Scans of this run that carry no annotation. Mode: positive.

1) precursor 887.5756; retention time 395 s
441.3684 [10]; 442.3715 [10]; 443.3743 [4]; 473.2294 [5]; 487.2470 [5]; 515.2418 [30]; 516.2460 [10]; 547.2709 [10]; 575.2637 [100]; 576.2672 [40]; 577.2697 [10]; 869.5632 [11]; 870.5635 [6]; 884.5958 [5]; 885.5578 [67]; 887.5770 [57]

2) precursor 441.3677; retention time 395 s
95.0565 [3]; 107.0579 [2]; 109.0740 [3]; 119.0595 [2]; 121.0751 [3]; 123.0915 [3]; 133.0768 [2]; 135.0558 [2]; 135.0925 [6]; 137.1084 [3]; 147.0942 [2]; 149.0732 [7]; 149.1095 [3]; 161.1105 [2]; 175.1278 [3]; 177.1436 [4]; 187.1295 [2]; 189.1446 [5]; 191.1606 [4]; 205.1767 [2]; 215.1626 [3]; 233.1743 [7]; 235.1541 [5]; 261.2065 [2]; 287.2252 [13]; 288.2283 [3]; 423.3549 [4]; 441.3672 [100]

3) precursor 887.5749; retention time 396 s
119.0597 [13]; 441.3680 [15]; 442.3731 [13]; 443.3745 [5]; 459.2161 [5]; 473.2302 [6]; 487.2480 [5]; 515.2406 [28]; 516.2448 [11]; 547.2687 [10]; 575.2641 [100]; 576.2669 [39]; 577.2704 [8]; 649.2119 [5]; 689.2436 [6]; 767.2933 [12]; 768.2968 [6]; 807.3236 [9]; 808.3369 [5]; 869.5612 [10]; 870.5648 [5]; 884.5936 [6]; 885.3734 [20]; 885.5588 [73]; 887.5735 [61]

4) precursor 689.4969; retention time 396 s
184.0548 [32]; 211.0396 [7]; 223.1136 [6]; 319.2147 [13]; 375.2411 [10]; 391.2391 [15]; 434.2597 [9]; 447.2654 [10]; 449.2828 [8]; 505.3465 [6]; 517.3503 [8]; 518.3547 [6]; 530.5288 [6]; 535.3547 [9]; 547.3580 [8]; 548.5392 [8]; 549.3723 [6]; 559.3582 [54]; 560.3643 [18]; 561.3646 [8]; 601.4068 [47]; 602.4080 [16]; 671.4891 [21]; 672.4946 [11]; 686.4615 [18]; 686.9506 [6]; 687.4826 [34]; 689.4970 [100]

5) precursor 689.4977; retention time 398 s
184.0542 [37]; 211.0418 [6]; 319.2137 [11]; 335.1385 [6]; 335.2081 [6]; 375.2412 [12]; 391.2377 [11]; 434.2580 [6]; 447.2652 [11]; 449.2820 [8]; 517.3436 [8]; 530.5251 [7]; 535.3616 [7]; 547.3563 [7]; 548.5350 [7]; 559.3593 [91]; 560.3618 [30]; 561.3703 [18]; 562.3766 [6]; 599.3909 [13]; 601.4061 [25]; 602.4120 [11]; 671.4877 [20]; 672.4877 [8]; 686.4572 [22]; 686.9494 [11]; 687.4809 [39]; 689.4959 [100]

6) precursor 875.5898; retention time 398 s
184.0547 [15]; 212.1480 [19]; 277.2047 [10]; 441.3661 [56]; 442.3688 [9]; 531.3632 [13]; 533.2532 [15]; 534.2515 [10]; 547.3635 [10]; 593.2742 [43]; 594.2795 [30]; 713.4581 [11]; 717.4575 [17]; 718.4612 [13]; 719.4724 [28]; 720.4791 [13]; 727.4703 [10]; 731.4728 [10]; 743.4366 [11]; 745.4567 [21]; 746.4581 [10]; 757.4867 [20]; 775.5011 [29]; 776.5003 [12]; 871.5886 [27]; 872.5886 [96]; 873.5897 [100]; 875.5995 [98]

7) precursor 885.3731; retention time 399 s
119.0597 [41]; 120.0625 [7]; 377.0473 [9]; 441.3681 [34]; 442.3725 [18]; 459.2157 [5]; 473.2295 [5]; 515.2410 [29]; 516.2448 [8]; 547.2697 [9]; 571.1617 [6]; 575.2659 [100]; 576.2681 [31]; 577.2700 [7]; 649.2100 [20]; 650.2166 [6]; 689.2447 [24]; 690.2496 [10]; 729.2794 [6]; 767.2941 [42]; 768.2969 [23]; 769.2989 [7]; 807.3235 [26]; 808.3288 [17]; 869.5649 [9]; 870.5716 [5]; 883.5929 [17]; 885.3739 [77]

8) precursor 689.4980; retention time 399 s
184.0543 [39]; 208.1882 [7]; 211.0408 [6]; 317.1993 [9]; 319.2133 [16]; 333.1603 [6]; 373.2271 [7]; 375.2408 [7]; 391.2434 [8]; 445.2542 [7]; 447.2663 [12]; 473.2864 [5]; 530.5270 [7]; 557.3462 [14]; 558.3486 [7]; 559.3570 [64]; 560.3612 [21]; 561.3739 [20]; 599.3923 [26]; 600.3934 [7]; 601.4071 [12]; 669.4734 [9]; 671.4854 [9]; 672.4898 [6]; 686.4597 [20]; 686.9527 [6]; 687.4794 [48]; 689.4977 [100]

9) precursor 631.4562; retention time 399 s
195.0818 [9]; 207.0822 [41]; 221.0978 [19]; 233.0994 [18]; 261.1319 [17]; 263.1123 [8]; 291.1073 [9]; 305.1238 [18]; 317.1987 [62]; 318.2012 [14]; 319.1421 [9]; 319.2139 [17]; 333.1960 [12]; 335.2102 [13]; 337.2265 [11]; 337.2638 [10]; 355.0587 [8]; 375.2073 [14]; 389.2199 [15]; 501.3161 [100]; 502.3185 [28]; 503.3270 [7]; 529.3469 [8]; 613.4436 [19]; 613.4752 [13]; 614.4417 [8]; 629.4367 [13]; 631.4547 [63]

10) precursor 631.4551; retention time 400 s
109.0731 [5]; 121.0766 [5]; 161.1131 [4]; 195.0780 [5]; 207.0822 [34]; 221.0977 [12]; 233.0994 [9]; 261.1329 [15]; 277.2038 [7]; 305.1259 [17]; 306.1301 [6]; 317.1973 [50]; 318.2029 [12]; 319.2121 [15]; 333.1937 [7]; 335.2108 [5]; 337.2252 [7]; 355.0616 [6]; 375.2087 [5]; 389.2213 [12]; 459.3032 [5]; 501.3159 [100]; 502.3203 [34]; 503.3216 [6]; 613.4520 [11]; 614.4722 [6]; 629.4375 [12]; 631.4549 [45]

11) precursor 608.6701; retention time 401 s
277.2025 [1]; 296.3204 [20]; 297.3229 [5]; 300.3137 [2]; 317.1987 [4]; 352.3864 [20]; 353.3894 [5]; 356.3766 [2]; 460.2213 [1]; 461.2275 [2]; 547.2689 [30]; 548.2740 [11]; 549.2753 [1]; 575.2632 [1]; 579.2969 [2]; 590.6599 [7]; 591.6641 [4]; 605.4286 [1]; 606.6952 [1]; 608.6707 [100]

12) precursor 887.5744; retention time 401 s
119.0596 [11]; 459.2099 [5]; 473.2290 [6]; 487.2451 [6]; 515.2412 [33]; 516.2466 [9]; 547.2682 [7]; 575.2639 [100]; 576.2697 [39]; 577.2675 [9]; 689.2462 [4]; 767.2939 [5]; 807.3271 [6]; 869.5635 [10]; 870.5621 [5]; 885.3759 [11]; 885.5591 [90]; 887.5724 [74]

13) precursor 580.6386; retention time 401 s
81.0393 [1]; 109.0742 [1]; 155.0813 [1]; 208.1849 [1]; 245.2122 [1]; 268.2872 [7]; 269.2907 [2]; 272.2877 [1]; 278.2071 [1]; 282.3009 [1]; 296.3198 [16]; 297.3232 [4]; 300.3154 [3]; 324.3537 [16]; 325.3598 [4]; 328.3497 [2]; 338.3682 [1]; 352.3861 [7]; 353.3935 [2]; 356.3784 [1]; 562.6284 [7]; 563.6283 [3]; 564.6318 [1]; 577.3779 [2]; 577.4462 [1]; 578.4483 [1]; 578.6587 [12]; 580.6384 [100]

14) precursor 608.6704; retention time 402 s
107.0579 [1]; 282.3039 [1]; 296.3201 [20]; 297.3239 [4]; 300.3152 [3]; 338.3685 [1]; 352.3867 [19]; 353.3885 [4]; 356.3805 [2]; 547.2694 [7]; 548.2701 [2]; 590.6598 [5]; 591.6642 [3]; 606.6638 [1]; 608.6700 [100]

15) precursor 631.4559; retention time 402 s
93.0407 [7]; 95.0566 [7]; 109.0742 [9]; 161.1116 [8]; 179.1227 [16]; 207.0818 [27]; 251.2220 [6]; 261.1353 [10]; 261.2068 [8]; 277.2014 [14]; 279.2185 [8]; 305.1238 [10]; 317.1979 [41]; 318.2050 [11]; 319.2155 [12]; 333.1942 [6]; 337.2284 [6]; 337.2621 [9]; 351.2426 [7]; 355.0600 [8]; 389.2227 [15]; 501.3157 [100]; 502.3196 [33]; 503.3280 [9]; 613.4691 [17]; 614.4860 [12]; 629.4422 [8]; 631.4532 [40]

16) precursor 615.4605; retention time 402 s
81.0399 [2]; 95.0561 [3]; 107.0559 [2]; 121.0743 [2]; 135.0918 [2]; 149.1088 [2]; 154.1009 [2]; 179.1261 [2]; 195.0776 [2]; 263.1500 [2]; 277.2045 [2]; 279.2179 [2]; 317.1987 [39]; 318.2038 [6]; 319.2138 [26]; 320.2181 [2]; 321.2295 [40]; 322.2331 [8]; 323.2374 [2]; 335.2130 [2]; 443.3534 [2]; 597.4479 [10]; 598.4561 [3]; 599.4485 [2]; 612.4244 [2]; 612.5077 [2]; 613.4424 [22]; 615.4600 [100]

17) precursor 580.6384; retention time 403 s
95.0572 [1]; 121.0730 [1]; 123.0907 [1]; 155.0834 [1]; 173.0979 [1]; 208.1894 [1]; 227.1134 [1]; 268.2864 [8]; 272.2800 [1]; 296.3198 [14]; 297.3256 [3]; 300.3155 [2]; 310.3331 [1]; 311.3383 [1]; 324.3529 [16]; 325.3608 [3]; 328.3486 [1]; 352.3835 [6]; 353.3861 [2]; 503.2465 [1]; 562.6266 [8]; 563.6326 [4]; 577.3701 [1]; 578.6568 [11]; 580.6381 [100]

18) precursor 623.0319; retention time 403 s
125.9661 [4]; 269.9237 [5]; 287.9345 [5]; 289.9316 [9]; 290.9153 [5]; 291.9279 [6]; 311.9363 [5]; 329.9472 [4]; 331.9446 [12]; 333.9403 [4]; 351.9509 [11]; 353.9481 [6]; 373.9569 [5]; 393.9642 [23]; 395.9612 [5]; 413.9721 [16]; 415.9662 [14]; 455.9833 [21]; 457.9800 [6]; 475.9909 [22]; 477.9861 [43]; 478.9882 [4]; 540.0045 [99]; 541.0044 [10]; 558.0158 [31]; 559.0178 [5]; 620.7072 [12]; 623.0316 [100]

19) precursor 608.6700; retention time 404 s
277.2049 [1]; 296.3203 [20]; 297.3228 [4]; 300.3150 [3]; 319.2130 [3]; 324.3531 [1]; 338.3675 [1]; 352.3853 [18]; 353.3880 [5]; 356.3810 [3]; 547.2686 [1]; 590.6578 [6]; 591.6650 [3]; 606.6641 [1]; 608.6703 [100]

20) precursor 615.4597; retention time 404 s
317.1993 [54]; 318.2016 [12]; 319.2136 [84]; 320.2169 [17]; 321.2296 [36]; 322.2328 [6]; 335.2099 [6]; 597.4488 [12]; 598.4584 [6]; 613.4423 [87]; 615.4581 [100]

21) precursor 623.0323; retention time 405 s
269.9240 [4]; 289.9316 [7]; 290.9152 [4]; 329.9490 [4]; 331.9444 [11]; 333.9407 [4]; 351.9504 [8]; 353.9474 [4]; 373.9577 [4]; 393.9645 [22]; 395.9617 [4]; 413.9706 [14]; 415.9662 [15]; 455.9828 [20]; 457.9811 [6]; 475.9904 [20]; 477.9854 [34]; 478.9847 [4]; 540.0048 [95]; 541.0075 [10]; 558.0141 [29]; 620.7087 [12]; 623.0319 [100]

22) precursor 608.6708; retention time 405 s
109.0730 [1]; 277.2041 [1]; 282.3037 [1]; 296.3202 [21]; 297.3230 [4]; 300.3152 [3]; 313.2648 [2]; 319.2139 [5]; 324.3546 [1]; 352.3860 [20]; 353.3887 [6]; 356.3811 [3]; 590.6594 [6]; 591.6611 [3]; 606.6537 [1]; 608.6699 [100]

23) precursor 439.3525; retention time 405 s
95.0553 [7]; 107.0575 [7]; 109.0739 [9]; 119.0578 [6]; 121.0758 [4]; 123.0912 [14]; 133.0773 [8]; 135.0922 [13]; 137.0702 [4]; 137.1091 [8]; 147.0952 [4]; 149.0752 [6]; 149.1083 [4]; 159.0942 [6]; 173.1113 [4]; 175.1279 [5]; 177.1063 [6]; 189.1428 [10]; 203.1611 [6]; 205.1386 [7]; 207.1557 [5]; 215.1604 [5]; 229.1787 [4]; 233.1747 [6]; 287.2257 [7]; 301.2036 [7]; 422.3477 [5]; 439.3509 [100]

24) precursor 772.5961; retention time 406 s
121.0753 [4]; 131.0602 [5]; 184.0535 [100]; 247.2268 [4]; 257.2118 [10]; 274.2383 [14]; 275.2233 [22]; 276.2276 [6]; 280.2489 [5]; 292.2513 [19]; 293.2542 [6]; 300.2788 [35]; 301.2823 [8]; 310.2640 [7]; 556.5070 [6]; 561.3746 [18]; 562.3778 [6]; 574.5204 [18]; 575.5216 [8]; 592.5291 [16]

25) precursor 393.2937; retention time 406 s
149.0001 [100]; 150.0047 [9]; 195.0947 [4]; 221.1166 [6]; 227.1251 [8]; 241.1416 [5]; 249.1506 [5]; 391.2943 [10]; 393.2969 [25]

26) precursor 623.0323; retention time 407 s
269.9239 [4]; 289.9323 [6]; 291.9264 [4]; 331.9458 [11]; 333.9380 [4]; 351.9513 [8]; 373.9569 [4]; 393.9637 [22]; 413.9701 [13]; 415.9657 [12]; 455.9841 [16]; 457.9793 [5]; 475.9891 [19]; 477.9854 [31]; 478.9832 [4]; 540.0042 [91]; 541.0081 [8]; 558.0150 [29]; 620.7071 [10]; 623.0320 [100]

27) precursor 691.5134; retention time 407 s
138.0035 [6]; 184.0540 [13]; 211.0400 [15]; 223.1133 [8]; 253.0891 [7]; 267.1071 [6]; 281.1249 [9]; 321.2289 [10]; 337.1511 [6]; 377.2571 [12]; 393.2548 [7]; 436.2737 [9]; 449.2838 [24]; 450.2855 [9]; 463.2979 [5]; 519.3630 [13]; 520.3657 [6]; 537.3723 [8]; 549.3741 [12]; 550.3795 [6]; 561.3752 [100]; 562.3789 [41]; 563.3826 [8]; 673.5033 [21]; 674.5078 [10]; 688.4847 [9]; 689.4966 [16]; 691.5124 [66]

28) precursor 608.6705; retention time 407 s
277.2023 [1]; 282.3010 [1]; 296.3195 [21]; 297.3232 [5]; 300.3148 [2]; 313.2629 [3]; 319.2142 [7]; 324.3521 [1]; 338.3689 [1]; 351.2451 [1]; 352.3853 [18]; 353.3888 [6]; 356.3792 [2]; 590.6588 [6]; 591.6634 [3]; 605.4242 [1]; 606.4681 [1]; 606.6552 [2]; 608.6703 [100]

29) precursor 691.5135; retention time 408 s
184.0546 [7]; 211.0408 [7]; 223.1135 [5]; 319.2152 [6]; 321.2307 [7]; 377.2606 [6]; 436.2734 [4]; 447.2682 [6]; 449.2835 [11]; 519.3616 [5]; 549.3742 [5]; 559.3591 [8]; 561.3755 [100]; 562.3780 [36]; 563.3815 [7]; 673.5034 [13]; 674.5060 [7]; 689.4973 [15]; 691.5126 [42]

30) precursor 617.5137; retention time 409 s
95.0557 [3]; 109.0743 [4]; 119.0593 [4]; 121.0744 [4]; 319.2143 [13]; 320.2169 [6]; 331.9464 [4]; 393.9630 [8]; 401.3725 [4]; 413.9730 [5]; 415.9669 [5]; 455.9841 [8]; 475.9877 [10]; 477.9860 [16]; 491.4058 [4]; 505.4224 [9]; 519.4042 [4]; 519.4378 [5]; 525.4644 [9]; 526.4687 [5]; 540.0048 [46]; 543.4739 [5]; 558.0145 [13]; 599.5034 [13]; 600.5043 [7]; 614.4481 [6]; 615.4578 [11]; 617.5128 [100]

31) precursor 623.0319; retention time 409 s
287.9364 [4]; 289.9294 [5]; 290.9164 [4]; 331.9447 [9]; 351.9520 [7]; 393.9638 [18]; 395.9606 [4]; 413.9716 [11]; 415.9668 [12]; 455.9823 [15]; 457.9785 [6]; 475.9902 [19]; 477.9856 [31]; 540.0038 [85]; 541.0065 [10]; 558.0150 [28]; 620.7071 [15]; 623.0321 [100]

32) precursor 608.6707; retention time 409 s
151.0898 [1]; 277.2055 [1]; 282.3062 [1]; 296.3200 [20]; 297.3237 [4]; 300.3152 [2]; 313.2639 [2]; 317.1997 [1]; 319.2141 [3]; 324.3553 [1]; 352.3856 [18]; 353.3877 [5]; 356.3809 [2]; 590.6575 [7]; 591.6668 [2]; 605.4312 [1]; 606.4260 [1]; 606.6512 [1]; 608.6703 [100]

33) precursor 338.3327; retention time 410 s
69.0382 [20]; 81.0384 [23]; 83.0547 [59]; 93.0399 [21]; 95.0561 [37]; 97.0353 [40]; 97.0726 [63]; 100.0460 [25]; 107.0569 [46]; 109.0738 [36]; 111.0532 [31]; 111.0896 [29]; 114.0644 [45]; 121.0749 [49]; 125.0703 [29]; 125.1068 [22]; 128.0824 [21]; 135.0935 [52]; 139.0885 [28]; 142.0982 [22]; 149.1088 [50]; 153.1045 [15]; 177.1439 [16]; 284.2823 [100]; 296.3198 [18]; 303.2947 [31]; 321.3082 [19]; 338.3327 [80]

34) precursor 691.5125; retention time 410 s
184.0533 [7]; 211.0398 [7]; 267.1069 [6]; 279.1084 [5]; 319.2148 [11]; 321.2306 [4]; 335.1375 [5]; 375.2418 [10]; 434.2573 [9]; 447.2669 [17]; 448.2727 [4]; 449.2825 [6]; 461.2823 [5]; 475.2992 [5]; 517.3470 [7]; 518.3553 [5]; 547.3582 [8]; 559.3589 [62]; 560.3626 [19]; 561.3747 [100]; 562.3781 [40]; 563.3817 [8]; 671.4866 [11]; 672.4916 [6]; 673.5009 [10]; 674.5055 [5]; 689.4987 [41]; 691.5099 [31]

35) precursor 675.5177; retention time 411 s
184.0544 [2]; 319.2147 [3]; 321.2289 [5]; 375.2425 [2]; 377.2583 [6]; 519.3618 [2]; 673.5020 [38]; 675.5178 [100]

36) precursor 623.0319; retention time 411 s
289.9311 [5]; 290.9147 [4]; 331.9441 [10]; 351.9522 [7]; 353.9462 [4]; 393.9633 [20]; 413.9699 [11]; 415.9653 [10]; 455.9844 [16]; 457.9794 [4]; 475.9907 [19]; 477.9852 [32]; 478.9850 [4]; 540.0037 [89]; 541.0082 [9]; 558.0151 [28]; 620.7070 [13]; 623.0323 [100]

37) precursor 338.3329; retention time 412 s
69.0376 [13]; 81.0378 [12]; 83.0534 [18]; 86.0294 [8]; 93.0407 [12]; 95.0570 [14]; 97.0351 [12]; 97.0724 [25]; 100.0469 [17]; 102.0622 [7]; 107.0577 [11]; 109.0735 [18]; 111.0528 [16]; 111.0902 [9]; 114.0636 [16]; 121.0749 [18]; 123.0919 [7]; 125.0693 [6]; 128.0809 [6]; 135.0925 [25]; 149.1092 [15]; 156.1178 [8]; 163.1245 [7]; 284.2830 [100]; 285.2876 [11]; 303.2897 [11]; 321.3038 [9]; 338.3320 [20]

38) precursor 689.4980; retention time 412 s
184.0540 [5]; 267.1062 [5]; 319.2147 [13]; 375.2448 [9]; 434.2575 [4]; 447.2666 [13]; 448.2727 [4]; 517.3501 [4]; 547.3627 [4]; 559.3591 [100]; 560.3602 [32]; 561.3722 [20]; 562.3745 [6]; 671.4855 [11]; 672.4902 [5]; 689.4988 [37]

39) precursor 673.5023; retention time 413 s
109.0732 [1]; 319.2149 [10]; 320.2186 [2]; 321.2281 [2]; 322.2316 [1]; 337.2652 [1]; 375.2416 [5]; 376.2452 [1]; 377.2589 [3]; 378.2666 [1]; 505.3448 [1]; 670.4718 [1]; 671.4851 [5]; 673.5023 [100]

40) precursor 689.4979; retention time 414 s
184.0543 [6]; 319.2142 [8]; 375.2449 [6]; 447.2687 [9]; 559.3594 [100]; 560.3619 [37]; 561.3685 [8]; 671.4868 [8]; 672.4927 [4]; 689.5000 [37]

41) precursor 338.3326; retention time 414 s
69.0364 [5]; 79.0237 [5]; 83.0553 [14]; 88.0444 [5]; 95.0565 [14]; 97.0356 [6]; 97.0717 [6]; 109.0745 [5]; 121.0743 [11]; 128.0835 [7]; 135.0924 [16]; 139.0871 [5]; 149.1117 [6]; 181.1406 [4]; 256.2502 [9]; 284.2828 [100]; 285.2877 [9]; 321.3077 [5]; 338.3312 [14]

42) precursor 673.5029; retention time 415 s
313.2641 [1]; 319.2144 [11]; 320.2183 [2]; 321.2278 [1]; 375.2442 [6]; 376.2482 [1]; 377.2589 [2]; 671.4872 [16]; 673.5020 [100]

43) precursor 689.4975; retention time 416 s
107.0587 [8]; 109.0748 [6]; 111.0527 [6]; 173.0960 [10]; 184.0533 [39]; 225.0470 [7]; 227.0235 [8]; 277.2036 [9]; 313.2615 [6]; 319.2110 [8]; 357.0586 [7]; 359.0222 [9]; 360.0263 [6]; 375.2455 [9]; 407.2332 [6]; 517.3411 [6]; 519.3604 [6]; 530.5294 [8]; 559.3599 [100]; 560.3614 [45]; 561.3673 [8]; 562.3700 [6]; 575.5057 [10]; 591.5042 [5]; 671.4898 [9]; 686.4647 [11]; 687.4799 [33]; 689.4984 [56]

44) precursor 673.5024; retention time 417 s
319.2150 [14]; 320.2182 [3]; 375.2437 [10]; 671.4876 [52]; 673.5022 [100]

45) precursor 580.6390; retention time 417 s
95.0558 [1]; 105.0403 [1]; 109.0734 [1]; 155.0833 [1]; 249.0959 [1]; 268.2876 [8]; 269.2917 [2]; 272.2840 [1]; 282.3021 [1]; 296.3202 [18]; 297.3229 [3]; 300.3136 [2]; 310.3412 [1]; 324.3531 [18]; 325.3555 [4]; 328.3484 [1]; 352.3841 [6]; 353.3890 [3]; 562.6238 [9]; 563.6310 [4]; 577.4232 [1]; 578.4465 [1]; 578.6573 [14]; 580.6373 [100]

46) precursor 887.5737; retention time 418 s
473.2283 [4]; 515.2405 [17]; 516.2454 [7]; 547.2675 [6]; 575.2639 [59]; 576.2679 [26]; 577.2695 [4]; 869.5648 [5]; 885.5574 [100]; 887.5693 [49]

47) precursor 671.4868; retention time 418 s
95.0577 [1]; 107.0577 [1]; 109.0724 [1]; 147.0957 [1]; 153.1055 [1]; 184.0570 [1]; 184.1174 [1]; 212.1454 [1]; 262.2384 [1]; 280.2513 [1]; 313.2643 [1]; 319.2144 [12]; 320.2173 [3]; 337.2598 [1]; 375.2430 [8]; 376.2459 [2]; 377.2540 [1]; 581.4128 [1]; 650.6087 [2]; 668.4907 [1]; 668.5618 [1]; 669.3318 [1]; 669.4695 [2]; 671.4869 [100]

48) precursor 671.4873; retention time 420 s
95.0591 [1]; 107.0587 [1]; 109.0740 [1]; 120.0606 [1]; 125.0699 [1]; 155.0829 [1]; 175.0904 [1]; 184.0548 [1]; 212.1476 [1]; 233.2119 [1]; 259.1873 [1]; 262.2402 [1]; 280.2505 [1]; 313.2665 [1]; 319.2145 [13]; 320.2171 [2]; 321.2231 [1]; 375.2438 [9]; 376.2454 [3]; 377.2535 [1]; 395.2336 [1]; 650.6076 [1]; 651.6160 [1]; 668.4992 [1]; 668.5582 [1]; 669.4759 [2]; 669.5884 [1]; 671.4868 [100]

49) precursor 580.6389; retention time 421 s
81.0385 [1]; 107.0591 [1]; 268.2873 [8]; 269.2915 [1]; 278.2327 [1]; 282.3052 [2]; 296.3203 [15]; 297.3228 [3]; 300.3146 [3]; 310.3383 [1]; 311.2828 [1]; 324.3524 [16]; 325.3561 [4]; 328.3484 [2]; 352.3862 [8]; 353.3888 [2]; 356.3805 [1]; 562.6290 [7]; 563.6302 [3]; 577.3561 [1]; 577.4184 [1]; 578.3916 [1]; 578.4474 [1]; 578.5328 [1]; 578.6593 [13]; 580.6379 [100]

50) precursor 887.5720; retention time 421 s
515.2418 [15]; 516.2444 [5]; 547.2684 [5]; 575.2642 [54]; 576.2678 [20]; 577.2684 [5]; 869.5621 [4]; 885.5577 [100]; 887.5704 [45]

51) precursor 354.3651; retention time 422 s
88.0462 [2]; 284.2821 [44]; 285.2869 [7]; 354.3646 [100]

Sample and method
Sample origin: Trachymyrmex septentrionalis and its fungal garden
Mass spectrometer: impact HD
Sample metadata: latitude and longitude as deposited: 39.71 N, 74.56 W; chamber: top; extract: dichloromethane:methanol 2:1; material: fungus garden
Title: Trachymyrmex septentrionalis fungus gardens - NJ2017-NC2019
